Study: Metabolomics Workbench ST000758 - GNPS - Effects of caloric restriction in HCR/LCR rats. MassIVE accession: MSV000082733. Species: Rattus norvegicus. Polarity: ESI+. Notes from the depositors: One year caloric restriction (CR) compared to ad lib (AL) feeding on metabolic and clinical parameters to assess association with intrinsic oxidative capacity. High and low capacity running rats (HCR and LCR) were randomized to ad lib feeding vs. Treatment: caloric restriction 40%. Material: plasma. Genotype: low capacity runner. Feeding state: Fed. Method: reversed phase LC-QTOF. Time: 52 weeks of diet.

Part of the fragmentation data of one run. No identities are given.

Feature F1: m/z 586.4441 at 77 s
1) 415.249	100
2) 569.435	60
3) 133.087	37
4) 177.112	32
5) 89.061	27
6) 569.411	22
7) 526.350	21
8) 527.215	20
9) 415.275	14
10) 569.308	12

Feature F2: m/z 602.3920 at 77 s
1) 544.340	100
2) 184.073	11
3) 602.390	7
4) 526.327	6
5) 104.107	4
6) 542.311	1

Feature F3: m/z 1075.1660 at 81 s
1) 1075.160	100
2) 1063.673	4
3) 1064.679	3
4) 520.340	2
5) 544.339	2
6) 1039.673	1
7) 1061.651	1
8) 1062.655	1
9) 542.321	1
10) 1040.683	1

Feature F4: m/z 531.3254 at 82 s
1) 531.325	100
2) 520.341	64
3) 502.328	26
4) 483.246	23
5) 104.107	12
6) 184.073	11
7) 486.284	7
8) 337.273	6
9) 492.778	4
10) 522.319	3

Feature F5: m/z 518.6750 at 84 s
1) 459.246	100
2) 313.273	45
3) 146.982	28
4) 86.098	5
5) 184.074	4
6) 455.191	3
7) 335.253	3
8) 239.234	2
9) 473.190	2
10) 516.654	2

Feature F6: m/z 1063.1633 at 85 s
1) 1063.154	100
2) 520.341	13
3) 544.339	10
4) 543.326	5
5) 542.317	4
6) 483.247	2
7) 184.072	2
8) 484.252	2
9) 958.526	1
10) 502.325	1

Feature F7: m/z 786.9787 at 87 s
1) 786.979	100
2) 527.315	5
3) 104.108	4
4) 558.295	3
5) 539.314	3
6) 502.333	1
7) 455.184	1
8) 184.074	1
9) 630.849	1
10) 520.334	1

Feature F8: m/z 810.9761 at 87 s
1) 810.980	100
2) 496.339	13
3) 582.290	8
4) 762.992	8
5) 184.077	7
6) 558.286	7
7) 539.307	5
8) 104.110	4
9) 518.320	4
10) 632.285	3

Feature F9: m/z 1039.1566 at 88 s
1) 1039.162	100
2) 520.343	10
3) 518.329	4
4) 496.344	4
5) 543.330	4
6) 544.345	4
7) 519.316	3
8) 542.323	3
9) 184.074	2
10) 534.354	1

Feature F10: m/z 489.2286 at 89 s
1) 489.222	100
2) 59.063	18
3) 416.210	18
4) 472.277	17
5) 105.070	16
6) 120.090	10
7) 293.101	7
8) 416.243	5
9) 392.354	5
10) 119.072	4

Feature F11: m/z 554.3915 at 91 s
1) 496.340	100
2) 184.073	26
3) 554.391	11
4) 478.329	6
5) 104.107	2

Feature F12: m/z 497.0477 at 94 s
1) 184.073	100
2) 479.333	45
3) 185.076	34
4) 104.108	25
5) 478.329	10
6) 125.000	10
7) 314.277	7
8) 105.111	7
9) 86.098	6
10) 313.274	3

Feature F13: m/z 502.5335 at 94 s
1) 443.274	100
2) 485.351	33
3) 313.273	14
4) 359.208	14
5) 104.108	12
6) 399.250	11
7) 291.232	8
8) 161.020	6
9) 247.206	5
10) 184.075	4

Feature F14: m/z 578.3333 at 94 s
1) 578.334	100
2) 518.317	13
3) 104.107	11
4) 520.343	8
5) 480.288	6
6) 459.244	5
7) 519.254	5
8) 462.280	4
9) 184.075	2
10) 526.311	2

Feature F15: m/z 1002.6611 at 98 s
1) 1002.655	100
2) 991.668	22
3) 496.336	10
4) 518.322	5
5) 954.552	2
6) 999.474	1
7) 478.328	1
8) 599.438	1
9) 104.107	1
10) 992.671	1

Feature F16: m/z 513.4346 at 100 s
1) 328.205	100
2) 327.200	84
3) 496.392	39
4) 133.086	31
5) 89.060	16
6) 177.112	13
7) 134.089	11
8) 178.115	7
9) 283.173	4
10) 90.064	4

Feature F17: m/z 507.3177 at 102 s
1) 507.323	100
2) 496.338	59
3) 478.329	28
4) 459.246	23
5) 104.107	14
6) 184.071	11
7) 480.292	7
8) 498.316	6
9) 462.279	4
10) 419.255	3

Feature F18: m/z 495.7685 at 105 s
1) 184.073	100
2) 478.327	40
3) 104.107	23
4) 313.273	6
5) 125.000	5
6) 86.097	4
7) 258.109	3
8) 419.250	2
9) 166.062	1
10) 60.083	1

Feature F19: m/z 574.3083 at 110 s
1) 557.290	100
2) 119.086	32
3) 421.204	22
4) 423.212	19
5) 184.073	16
6) 185.078	8
7) 556.369	8
8) 281.159	8
9) 271.137	7
10) 355.124	7

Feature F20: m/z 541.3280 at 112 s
1) 541.329	100
2) 504.345	11
3) 104.107	8
4) 511.791	5
5) 457.201	4
6) 339.289	3
7) 483.362	3
8) 321.211	3
9) 504.273	2
10) 184.072	2

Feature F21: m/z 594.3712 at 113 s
1) 594.367	100
2) 535.279	18
3) 184.073	17
4) 104.107	1
5) 389.303	1
6) 534.341	1
7) 592.465	1
8) 146.983	1
9) 534.283	1

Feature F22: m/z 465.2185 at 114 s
1) 235.147	100
2) 331.145	63
3) 237.163	33
4) 220.123	32
5) 465.214	29
6) 313.135	17
7) 197.073	16
8) 119.087	15
9) 223.148	12
10) 299.117	11

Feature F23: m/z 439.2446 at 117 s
1) 319.194	100
2) 337.205	23
3) 379.217	17
4) 439.246	7
5) 318.181	2
6) 267.290	1
7) 397.233	1
8) 207.105	1
9) 320.201	1
10) 135.082	1

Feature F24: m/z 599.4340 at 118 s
1) 319.194	100
2) 599.432	78
3) 337.205	27
4) 512.358	8
5) 526.293	7
6) 470.234	6
7) 511.360	5
8) 219.173	3
9) 529.326	3
10) 364.185	3

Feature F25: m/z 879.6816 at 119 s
1) 599.433	100
2) 549.314	85
3) 548.308	64
4) 319.195	52
5) 861.528	41
6) 510.362	24
7) 184.075	24
8) 532.338	22
9) 714.433	16
10) 843.512	13

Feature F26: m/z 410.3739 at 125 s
1) 410.374	100
2) 149.022	88
3) 393.227	37
4) 59.063	34
5) 261.150	10
6) 115.077	8
7) 333.279	7
8) 167.035	7
9) 393.265	6
10) 71.087	5

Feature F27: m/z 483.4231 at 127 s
1) 283.174	100
2) 284.178	90
3) 466.381	56
4) 133.085	28
5) 89.060	21
6) 177.111	14
7) 134.089	9
8) 178.115	6
9) 90.064	4
10) 195.124	4

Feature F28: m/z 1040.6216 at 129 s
1) 510.355	100
2) 1040.624	24
3) 509.380	14
4) 508.375	9
5) 533.280	4
6) 492.344	3
7) 534.282	2
8) 532.277	2
9) 535.288	1
10) 184.073	1

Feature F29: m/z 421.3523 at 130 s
1) 239.149	100
2) 421.349	70
3) 361.224	33
4) 379.235	22
5) 133.087	20
6) 240.995	19
7) 89.057	17
8) 404.313	16
9) 257.000	16
10) 301.039	14

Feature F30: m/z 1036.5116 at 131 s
1) 531.272	100
2) 548.297	48
3) 1036.505	30
4) 397.200	6
5) 547.269	4
6) 119.085	4
7) 411.180	3
8) 307.114	2
9) 263.127	2
10) 133.064	1

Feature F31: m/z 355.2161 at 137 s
1) 295.195	100
2) 313.204	46
3) 355.220	15
4) 331.215	3
5) 296.197	2
6) 98.976	2

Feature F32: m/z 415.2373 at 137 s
1) 295.195	100
2) 313.206	45
3) 355.216	22
4) 373.227	8
5) 331.214	5
6) 119.086	2
7) 98.977	2
8) 397.316	2

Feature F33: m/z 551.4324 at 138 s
1) 184.073	100
2) 534.290	39
3) 295.194	35
4) 185.076	25
5) 551.438	25
6) 313.205	18
7) 119.085	11
8) 533.377	8
9) 120.089	5
10) 237.161	4

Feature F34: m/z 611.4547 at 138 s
1) 524.372	100
2) 551.436	36
3) 295.194	30
4) 184.073	21
5) 313.204	15
6) 611.462	8
7) 569.440	6
8) 506.364	5
9) 355.217	3
10) 576.476	2

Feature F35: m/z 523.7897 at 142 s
1) 184.073	100
2) 506.360	46
3) 104.108	23
4) 341.304	7
5) 125.000	6
6) 86.097	4
7) 258.109	3
8) 447.285	3
9) 166.063	2

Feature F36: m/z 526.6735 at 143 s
1) 184.074	100
2) 508.367	72
3) 185.077	49
4) 186.078	35
5) 104.108	27
6) 105.111	10
7) 125.000	8
8) 524.693	7
9) 343.311	7
10) 86.098	5

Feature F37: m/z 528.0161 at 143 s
1) 184.073	100
2) 186.078	64
3) 525.373	62
4) 524.372	60
5) 185.076	50
6) 509.366	35
7) 104.107	35
8) 472.311	23
9) 471.310	23
10) 509.391	15

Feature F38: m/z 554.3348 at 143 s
1) 537.195	100
2) 377.090	67
3) 433.150	34
4) 554.336	32
5) 321.025	29
6) 498.345	23
7) 496.347	19
8) 184.073	17
9) 536.339	16
10) 223.064	10

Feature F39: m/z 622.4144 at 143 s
1) 562.318	100
2) 506.292	71
3) 184.073	63
4) 104.107	35
5) 503.243	30
6) 459.218	27
7) 447.219	25
8) 477.227	18
9) 510.767	14
10) 162.947	12

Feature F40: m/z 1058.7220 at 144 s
1) 1058.722	100
2) 1047.736	30
3) 524.370	8
4) 546.354	4
5) 1048.740	2
6) 525.378	1
7) 506.359	1
8) 487.282	1
9) 797.038	1
10) 1055.306	1

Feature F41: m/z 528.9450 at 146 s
1) 184.075	100
2) 186.077	88
3) 185.075	70
4) 187.080	52
5) 470.316	43
6) 104.108	40
7) 105.113	25
8) 510.363	22
9) 525.365	20
10) 510.383	19

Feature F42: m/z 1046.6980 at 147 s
1) 1046.711	100
2) 524.370	62
3) 525.372	14
4) 546.358	7
5) 806.024	5
6) 506.359	4
7) 582.407	4
8) 1044.641	4
9) 184.071	4
10) 523.367	3

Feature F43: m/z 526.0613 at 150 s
1) 184.073	100
2) 508.365	47
3) 185.076	40
4) 104.107	23
5) 186.077	21
6) 507.363	13
7) 105.111	8
8) 124.999	7
9) 86.097	5
10) 343.310	3

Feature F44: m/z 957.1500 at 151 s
1) 957.136	100
2) 546.360	29
3) 816.007	20
4) 104.108	7
5) 487.265	5
6) 524.364	3
7) 367.326	2
8) 562.342	1

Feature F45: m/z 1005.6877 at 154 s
1) 524.369	100
2) 1005.688	52
3) 945.520	8
4) 945.493	8
5) 735.271	7
6) 638.307	6
7) 753.296	5
8) 369.207	3
9) 184.072	3
10) 963.514	3

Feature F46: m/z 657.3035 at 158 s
1) 640.314	100
2) 584.251	30
3) 583.247	12
4) 639.311	5
5) 528.190	5
6) 638.304	4
7) 637.306	4
8) 527.186	3
9) 582.245	2
10) 581.242	2

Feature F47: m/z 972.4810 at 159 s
1) 637.304	100
2) 654.331	38
3) 581.243	19
4) 972.482	18
5) 638.313	7
6) 525.180	3
7) 655.333	2
8) 635.263	1
9) 582.243	1

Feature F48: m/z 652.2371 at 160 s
1) 635.286	100
2) 184.073	40
3) 635.355	5
4) 579.248	4
5) 643.329	3
6) 581.242	3
7) 579.226	3
8) 637.318	2
9) 579.204	2
10) 185.123	2

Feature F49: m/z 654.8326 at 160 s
1) 637.303	100
2) 581.241	74
3) 638.309	51
4) 525.180	27
5) 582.247	20
6) 393.086	11
7) 337.024	11
8) 469.118	8
9) 526.183	5
10) 635.261	3

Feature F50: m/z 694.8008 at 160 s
1) 637.302	100
2) 694.799	76
3) 581.242	61
4) 686.286	42
5) 656.278	32
6) 525.176	11
7) 579.526	9
8) 665.281	8
9) 579.542	8
10) 638.306	7

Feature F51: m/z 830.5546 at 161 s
1) 830.550	100
2) 812.543	22
3) 800.422	13
4) 184.072	11
5) 791.910	7
6) 637.304	7
7) 794.530	4
8) 638.312	3
9) 656.781	3
10) 800.922	3

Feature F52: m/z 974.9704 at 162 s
1) 637.303	100
2) 974.963	66
3) 659.284	60
4) 638.307	48
5) 639.309	34
6) 654.331	20
7) 640.311	17
8) 581.239	16
9) 655.334	10
10) 656.337	8

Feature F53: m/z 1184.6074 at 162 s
1) 531.272	100
2) 1184.593	47
3) 548.298	11
4) 637.300	11
5) 397.199	6
6) 654.328	4
7) 411.179	3
8) 119.085	3
9) 307.116	2
10) 263.126	2

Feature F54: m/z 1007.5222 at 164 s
1) 637.304	100
2) 724.409	72
3) 654.329	24
4) 1007.525	22
5) 947.519	15
6) 581.242	12
7) 638.304	10
8) 354.339	7
9) 990.639	5
10) 370.299	4

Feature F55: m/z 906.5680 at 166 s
1) 906.572	100
2) 270.279	25
3) 637.308	12
4) 888.565	7
5) 184.073	3
6) 846.581	3
7) 870.569	3
8) 581.238	2
9) 852.549	2
10) 376.322	2

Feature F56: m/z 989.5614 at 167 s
1) 659.285	100
2) 989.561	65
3) 353.230	21
4) 353.267	3
5) 637.300	2
6) 353.316	2
7) 638.299	1
8) 677.281	1
9) 675.246	1

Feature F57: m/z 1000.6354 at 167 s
1) 364.342	100
2) 1000.636	57
3) 347.315	50
4) 151.096	31
5) 637.299	17
6) 654.329	7
7) 581.236	3
8) 982.599	2
9) 724.410	2
10) 346.236	1

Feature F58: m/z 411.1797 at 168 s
1) 411.181	100
2) 133.065	84
3) 149.022	50
4) 150.024	32
5) 394.241	13
6) 167.034	11
7) 394.219	9
8) 151.148	8
9) 337.252	7
10) 59.067	7

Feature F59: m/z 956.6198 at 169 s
1) 637.304	100
2) 956.615	48
3) 654.331	40
4) 581.237	10
5) 320.316	7
6) 303.289	7
7) 581.258	3
8) 635.276	3
9) 894.623	3
10) 107.070	2

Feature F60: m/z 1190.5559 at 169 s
1) 1190.559	100
2) 554.261	50
3) 553.254	49
4) 659.280	1
5) 555.616	1

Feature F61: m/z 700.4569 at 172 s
1) 700.455	100
2) 659.286	35
3) 184.073	23
4) 219.173	2
5) 640.343	2
6) 220.177	2
7) 641.380	1
8) 231.171	1
9) 698.170	1
10) 232.172	1

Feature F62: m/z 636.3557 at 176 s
1) 636.353	100
2) 184.074	19
3) 576.329	8
4) 539.426	5
5) 104.108	4
6) 520.300	4
7) 517.268	3
8) 473.231	3
9) 556.453	3
10) 461.248	3

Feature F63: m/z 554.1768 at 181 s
1) 371.102	100
2) 355.068	59
3) 223.063	30
4) 281.050	17
5) 554.176	15
6) 537.148	13
7) 420.185	12
8) 267.000	11
9) 285.013	7
10) 297.084	6

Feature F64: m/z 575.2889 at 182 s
1) 433.153	100
2) 335.176	18
3) 377.091	16
4) 575.290	15
5) 279.114	7
6) 321.029	6
7) 271.205	5
8) 223.048	3
9) 507.223	3
10) 451.163	2

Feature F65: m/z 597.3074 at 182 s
1) 597.308	100
2) 537.282	82
3) 455.136	20
4) 403.209	15
5) 59.063	10
6) 372.941	6
7) 555.299	5
8) 404.365	3
9) 537.357	3
10) 473.150	2

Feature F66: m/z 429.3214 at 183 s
1) 411.305	100
2) 184.074	61
3) 383.327	41
4) 369.199	40
5) 429.327	24
6) 349.157	22
7) 267.265	17
8) 129.073	17
9) 127.037	13
10) 88.110	13

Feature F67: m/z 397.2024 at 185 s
1) 397.203	100
2) 119.085	91
3) 263.125	40
4) 149.022	33
5) 380.220	26
6) 111.044	21
7) 150.032	21
8) 262.144	18
9) 256.962	18
10) 150.025	12

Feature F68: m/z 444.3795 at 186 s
1) 444.379	100
2) 59.063	47
3) 324.230	27
4) 342.237	10
5) 384.253	6
6) 184.073	5
7) 310.209	4
8) 323.219	4
9) 402.251	3
10) 384.245	2

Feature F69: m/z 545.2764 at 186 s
1) 435.169	100
2) 229.003	33
3) 183.040	16
4) 425.255	10
5) 379.103	8
6) 485.248	5
7) 165.031	4
8) 323.225	4
9) 485.280	4
10) 383.239	4

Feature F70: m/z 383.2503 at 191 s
1) 323.225	100
2) 383.254	40
3) 341.234	39
4) 359.251	4
5) 309.205	2
6) 247.241	1
7) 157.099	1
8) 365.325	1
9) 340.142	1

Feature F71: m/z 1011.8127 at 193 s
1) 667.516	100
2) 1011.807	97
3) 727.536	16
4) 685.526	5
5) 309.210	5
6) 653.497	4
7) 635.488	3
8) 383.248	3
9) 951.785	2
10) 327.221	2

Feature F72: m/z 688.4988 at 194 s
1) 688.493	100
2) 635.462	21
3) 177.091	20
4) 671.342	7
5) 184.074	7
6) 670.425	6
7) 617.464	5
8) 335.262	4
9) 219.176	4
10) 503.287	3

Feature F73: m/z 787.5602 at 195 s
1) 787.558	100
2) 443.268	88
3) 727.539	41
4) 667.516	27
5) 309.211	13
6) 653.505	9
7) 383.248	8
8) 635.488	7
9) 327.220	6
10) 401.261	5

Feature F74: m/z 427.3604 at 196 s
1) 409.345	100
2) 307.248	41
3) 325.260	23
4) 367.301	16
5) 343.265	16
6) 175.046	15
7) 368.280	14
8) 367.265	14
9) 385.273	10
10) 287.237	10

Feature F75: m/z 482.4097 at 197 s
1) 482.407	100
2) 283.174	43
3) 465.374	20
4) 441.336	9
5) 177.110	7
6) 133.084	7
7) 89.061	5
8) 480.850	4
9) 464.337	4
10) 195.120	4

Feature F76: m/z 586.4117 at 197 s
1) 569.381	100
2) 586.409	69
3) 302.305	31
4) 119.086	16
5) 466.240	8
6) 289.254	7
7) 435.304	6
8) 491.373	5
9) 135.080	4
10) 569.318	4

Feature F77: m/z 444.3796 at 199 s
1) 444.382	100
2) 59.063	57
3) 324.228	28
4) 342.235	13
5) 310.211	11
6) 309.210	9
7) 409.337	8
8) 384.241	8
9) 323.232	7
10) 360.248	4

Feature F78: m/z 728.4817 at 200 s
1) 728.481	100
2) 668.523	20
3) 184.072	14
4) 444.269	5
5) 608.502	5
6) 726.131	3
7) 668.489	3
8) 327.214	3
9) 324.224	3
10) 693.460	3

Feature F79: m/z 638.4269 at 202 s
1) 638.426	100
2) 582.279	59
3) 353.185	22
4) 393.090	17
5) 581.265	15
6) 354.187	15
7) 241.057	12
8) 165.031	9
9) 297.123	8
10) 582.246	7

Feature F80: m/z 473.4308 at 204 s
1) 88.112	100
2) 413.267	85
3) 353.228	43
4) 438.326	42
5) 59.063	34
6) 340.292	28

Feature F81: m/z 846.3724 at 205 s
1) 828.541	100
2) 184.073	75
3) 829.344	65
4) 846.372	58
5) 828.509	39
6) 810.522	34
7) 551.236	22
8) 828.584	22
9) 786.535	16
10) 650.399	13

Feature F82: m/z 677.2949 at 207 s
1) 617.187	100
2) 617.306	32
3) 590.971	31
4) 659.452	25
5) 616.155	8

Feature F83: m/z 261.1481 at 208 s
1) 98.977	100
2) 158.996	29
3) 99.981	28
4) 140.002	26
5) 141.047	25
6) 178.049	22
7) 201.052	22
8) 159.026	20
9) 177.012	20
10) 141.001	17

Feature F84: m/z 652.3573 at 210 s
1) 652.357	100
2) 88.114	26
3) 383.338	6
4) 635.432	5
5) 634.438	2

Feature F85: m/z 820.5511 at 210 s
1) 820.546	100
2) 802.537	69
3) 184.072	19
4) 761.478	1
5) 430.240	1
6) 637.483	1
7) 429.230	1
8) 817.890	1
9) 637.508	1
10) 487.389	1

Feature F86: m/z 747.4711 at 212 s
1) 618.316	100
2) 729.523	57
3) 747.469	54
4) 674.378	42
5) 506.190	42
6) 562.253	40
7) 730.446	25
8) 184.073	17
9) 276.097	13
10) 438.199	13

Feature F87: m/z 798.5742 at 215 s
1) 780.550	100
2) 391.283	54
3) 184.072	18
4) 149.023	9
5) 279.159	5
6) 167.033	3
7) 762.542	2
8) 261.149	2
9) 408.307	2
10) 113.133	1

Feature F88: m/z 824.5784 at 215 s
1) 824.574	100
2) 806.569	54
3) 788.554	24
4) 184.073	16
5) 696.487	2
6) 185.077	1
7) 762.364	1
8) 658.444	1
9) 220.174	1
10) 584.339	1

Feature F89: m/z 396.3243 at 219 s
1) 396.326	100
2) 149.024	57
3) 379.219	11
4) 379.202	10
5) 71.087	6
6) 261.151	5
7) 239.145	5
8) 249.078	4
9) 101.061	4
10) 379.248	3

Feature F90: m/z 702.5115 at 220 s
1) 702.511	100
2) 177.092	19
3) 503.291	7
4) 184.073	5
5) 391.292	4
6) 392.285	3
7) 149.026	3
8) 367.333	2
9) 312.250	2
10) 369.349	2

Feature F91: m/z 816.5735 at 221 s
1) 816.573	100
2) 798.562	25
3) 184.073	14
4) 665.267	3
5) 780.537	2
6) 780.570	1
7) 799.337	1
8) 716.491	1
9) 437.327	1
10) 799.324	1

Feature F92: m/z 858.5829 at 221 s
1) 858.581	100
2) 840.572	29
3) 184.074	11
4) 822.569	9
5) 740.501	2
6) 804.551	2
7) 648.432	1
8) 662.450	1
9) 621.489	1
10) 740.464	1

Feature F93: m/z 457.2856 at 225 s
1) 457.284	100
2) 323.225	60
3) 397.288	43
4) 401.221	42
5) 341.236	25
6) 415.298	14
7) 345.156	12
8) 337.207	10
9) 337.240	10
10) 285.164	9

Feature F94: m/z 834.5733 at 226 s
1) 817.546	100
2) 834.575	32
3) 761.481	16
4) 632.332	11
5) 576.270	10
6) 688.394	8
7) 660.399	7
8) 772.525	4
9) 336.193	4
10) 219.175	4

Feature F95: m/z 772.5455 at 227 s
1) 754.537	100
2) 772.543	68
3) 184.073	24
4) 414.268	3
5) 413.264	3

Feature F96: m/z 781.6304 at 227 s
1) 381.298	100
2) 781.629	24
3) 423.325	3
4) 746.534	2
5) 184.073	2
6) 384.339	1
7) 763.535	1
8) 763.500	1
9) 381.339	1
10) 391.287	1

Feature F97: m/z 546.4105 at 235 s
1) 369.351	100
2) 546.405	43
3) 427.301	10
4) 487.277	7
5) 273.270	7
6) 434.154	5
7) 371.243	5
8) 529.277	5
9) 147.114	5
10) 383.326	3

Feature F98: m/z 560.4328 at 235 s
1) 369.351	100
2) 501.319	10
3) 147.115	6
4) 247.248	5
5) 161.133	4
6) 273.258	4
7) 175.141	3
8) 257.225	3
9) 367.334	2
10) 135.117	2

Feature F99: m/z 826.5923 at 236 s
1) 808.579	100
2) 790.571	47
3) 184.073	29
4) 658.440	13
5) 436.340	5
6) 767.413	3
7) 767.491	3
8) 824.273	1
9) 806.553	1
10) 391.282	1

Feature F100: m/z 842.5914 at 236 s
1) 842.583	100
2) 824.575	75
3) 806.568	43
4) 184.072	19
5) 821.946	1

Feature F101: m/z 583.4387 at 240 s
1) 369.352	100
2) 383.332	25
3) 523.374	24
4) 523.390	19
5) 502.336	11
6) 119.085	10
7) 385.359	8
8) 287.281	7
9) 566.432	7
10) 525.411	5

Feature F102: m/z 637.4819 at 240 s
1) 637.473	100
2) 581.246	10
3) 383.326	5
4) 619.471	4
5) 369.351	3
6) 525.176	3
7) 577.398	3
8) 337.022	2
9) 581.118	2
10) 269.075	2

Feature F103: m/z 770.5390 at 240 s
1) 770.529	100
2) 752.522	32
3) 184.072	15
4) 710.412	2
5) 711.416	1
6) 587.454	1
7) 753.591	1
8) 717.504	1
9) 401.335	1
10) 753.531	1

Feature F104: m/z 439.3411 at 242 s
1) 439.339	100
2) 274.970	62
3) 422.356	54
4) 239.148	43
5) 240.152	38
6) 214.955	38
7) 184.074	30
8) 386.352	29
9) 422.310	23
10) 333.319	20

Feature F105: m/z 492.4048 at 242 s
1) 102.128	100
2) 492.399	47
3) 475.296	42
4) 363.174	37
5) 419.235	25
6) 307.110	17
7) 251.049	14
8) 457.346	4
9) 60.087	4
10) 100.115	3

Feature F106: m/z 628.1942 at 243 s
1) 371.100	100
2) 355.072	90
3) 628.190	53
4) 445.118	33
5) 223.064	31
6) 341.014	24
7) 429.087	21
8) 369.344	20
9) 281.051	18
10) 297.079	14

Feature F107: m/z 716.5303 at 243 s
1) 716.533	100
2) 177.089	18
3) 337.278	9
4) 369.349	7
5) 391.279	6
6) 681.504	6
7) 503.287	6
8) 133.068	5
9) 663.486	5
10) 326.282	3

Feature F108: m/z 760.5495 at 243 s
1) 742.540	100
2) 760.544	79
3) 184.074	27
4) 575.266	3
5) 370.373	2
6) 519.204	2
7) 525.280	2
8) 725.500	2
9) 500.314	1
10) 631.329	1

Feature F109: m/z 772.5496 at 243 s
1) 772.545	100
2) 754.535	69
3) 184.073	22
4) 358.309	1
5) 712.414	1

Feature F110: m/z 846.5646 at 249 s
1) 846.562	100
2) 828.552	81
3) 184.073	18
4) 810.586	3
5) 663.498	2
6) 787.474	1

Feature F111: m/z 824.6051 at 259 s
1) 806.565	100
2) 184.073	21
3) 185.076	3
4) 805.560	1

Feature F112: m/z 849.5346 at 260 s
1) 831.573	100
2) 608.262	28
3) 184.072	24
4) 664.322	8
5) 219.175	5
6) 720.381	4
7) 666.523	3
8) 790.553	3
9) 185.074	3
10) 217.158	3

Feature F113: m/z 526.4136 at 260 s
1) 526.413	100
2) 177.089	77
3) 327.191	43
4) 133.086	11
5) 133.063	8
6) 509.434	5
7) 227.196	5
8) 509.368	4
9) 491.424	4
10) 59.060	2

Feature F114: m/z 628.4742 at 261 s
1) 569.353	100
2) 177.089	84
3) 369.350	59
4) 371.101	32
5) 611.433	31
6) 133.067	20
7) 415.232	19
8) 355.065	18
9) 367.333	18
10) 383.331	17

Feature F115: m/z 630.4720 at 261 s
1) 369.351	100
2) 630.473	55
3) 613.442	15
4) 595.441	13
5) 367.332	12
6) 245.096	7
7) 135.116	5
8) 178.087	5
9) 383.343	4
10) 385.350	4

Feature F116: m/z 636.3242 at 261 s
1) 619.292	100
2) 636.320	11
3) 589.284	10
4) 563.230	3
5) 533.222	3
6) 117.010	1
7) 619.422	1
8) 473.293	1

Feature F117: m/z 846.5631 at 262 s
1) 846.560	100
2) 828.552	64
3) 184.072	14
4) 787.481	3
5) 663.492	2
6) 788.553	1
7) 825.892	1

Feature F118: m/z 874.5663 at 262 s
1) 874.563	100
2) 812.508	22
3) 856.564	13
4) 184.072	9
5) 816.581	4
6) 843.504	2
7) 814.543	2
8) 838.546	1
9) 775.564	1
10) 816.554	1
